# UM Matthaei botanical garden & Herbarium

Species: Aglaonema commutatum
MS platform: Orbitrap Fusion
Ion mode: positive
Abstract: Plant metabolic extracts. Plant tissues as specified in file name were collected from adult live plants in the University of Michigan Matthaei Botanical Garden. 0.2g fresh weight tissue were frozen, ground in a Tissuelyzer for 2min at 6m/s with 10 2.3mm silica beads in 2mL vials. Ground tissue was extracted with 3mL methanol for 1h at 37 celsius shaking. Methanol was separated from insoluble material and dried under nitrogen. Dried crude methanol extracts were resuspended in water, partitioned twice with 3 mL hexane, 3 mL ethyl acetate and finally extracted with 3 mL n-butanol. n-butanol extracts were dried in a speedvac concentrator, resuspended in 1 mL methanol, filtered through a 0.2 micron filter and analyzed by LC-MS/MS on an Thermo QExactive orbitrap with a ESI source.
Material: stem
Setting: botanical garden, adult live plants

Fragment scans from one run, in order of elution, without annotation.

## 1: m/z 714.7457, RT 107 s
106.9516: 25, 122.9246: 999, 190.9117: 401, 206.8857: 278, 242.9254: 81, 258.8994: 547, 274.8731: 870, 290.8476: 80, 326.8867: 23, 334.7169: 25, 342.8611: 62, 363.8721: 24, 410.8509: 40, 488.0070: 22

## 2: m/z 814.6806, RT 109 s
122.9246: 529, 184.0993: 42, 190.9118: 167, 206.8857: 298, 258.8995: 227, 274.8729: 999, 290.8479: 254, 342.8614: 78, 358.8335: 55, 410.8489: 59, 426.8221: 70, 431.3488: 43, 745.9987: 64, 804.8865: 56

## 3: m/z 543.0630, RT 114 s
227.9082: 35, 272.1249: 40, 369.0698: 151, 380.0137: 111, 398.0254: 999, 435.2154: 33, 461.7649: 40, 543.0596: 41

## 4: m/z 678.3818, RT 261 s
86.0971: 35, 194.0869: 29, 199.1180: 45, 207.1129: 107, 320.1953: 41, 382.0177: 32, 455.2639: 61, 481.2671: 31, 489.9670: 32, 516.3281: 105, 523.3011: 43, 527.5080: 31, 558.3394: 999, 678.3808: 487

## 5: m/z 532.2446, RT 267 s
58.0659: 660, 59.0736: 202, 60.0813: 33, 69.0954: 23, 70.0037: 25, 80.0204: 24, 146.0598: 36, 276.1266: 27, 337.1491: 57, 337.1853: 41, 429.2190: 37, 532.2438: 999

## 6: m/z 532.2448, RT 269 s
57.9637: 19, 58.0659: 671, 59.0737: 269, 131.0497: 28, 146.0597: 54, 184.8911: 23, 231.2718: 25, 235.9401: 24, 249.0892: 23, 278.1180: 29, 320.0117: 23, 352.0127: 23, 386.0266: 24, 532.2439: 999

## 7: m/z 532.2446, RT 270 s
58.0659: 670, 59.0737: 215, 131.0489: 24, 132.0034: 21, 146.0598: 53, 180.1020: 27, 429.2186: 46, 509.9595: 25, 532.2440: 999

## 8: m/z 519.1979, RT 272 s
144.9391: 40, 166.0862: 110, 190.0517: 41, 204.0656: 999, 357.1444: 116, 409.9693: 53, 450.5170: 40

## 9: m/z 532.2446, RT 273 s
58.0659: 595, 59.0737: 210, 136.1593: 32, 178.0277: 39, 485.0464: 46, 532.2444: 999

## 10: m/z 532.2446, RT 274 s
50.8972: 55, 58.0659: 584, 59.0738: 151, 81.0585: 58, 82.8850: 60, 98.1288: 65, 280.0154: 69, 337.1293: 107, 337.1656: 140, 398.9081: 73, 487.7610: 75, 532.2443: 999

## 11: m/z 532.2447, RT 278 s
58.0659: 684, 59.0737: 252, 60.0814: 34, 131.0490: 20, 146.0600: 31, 175.0866: 17, 180.1021: 20, 219.1486: 23, 249.0865: 20, 250.1218: 19, 278.1180: 50, 429.2169: 22, 470.2473: 17, 532.2438: 999

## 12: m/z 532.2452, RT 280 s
58.0659: 640, 59.0737: 229, 60.0815: 26, 131.0490: 23, 146.0598: 41, 180.1017: 24, 219.1495: 23, 221.0923: 16, 249.0865: 22, 250.1227: 19, 278.1176: 40, 353.1491: 13, 429.2174: 24, 532.2441: 999
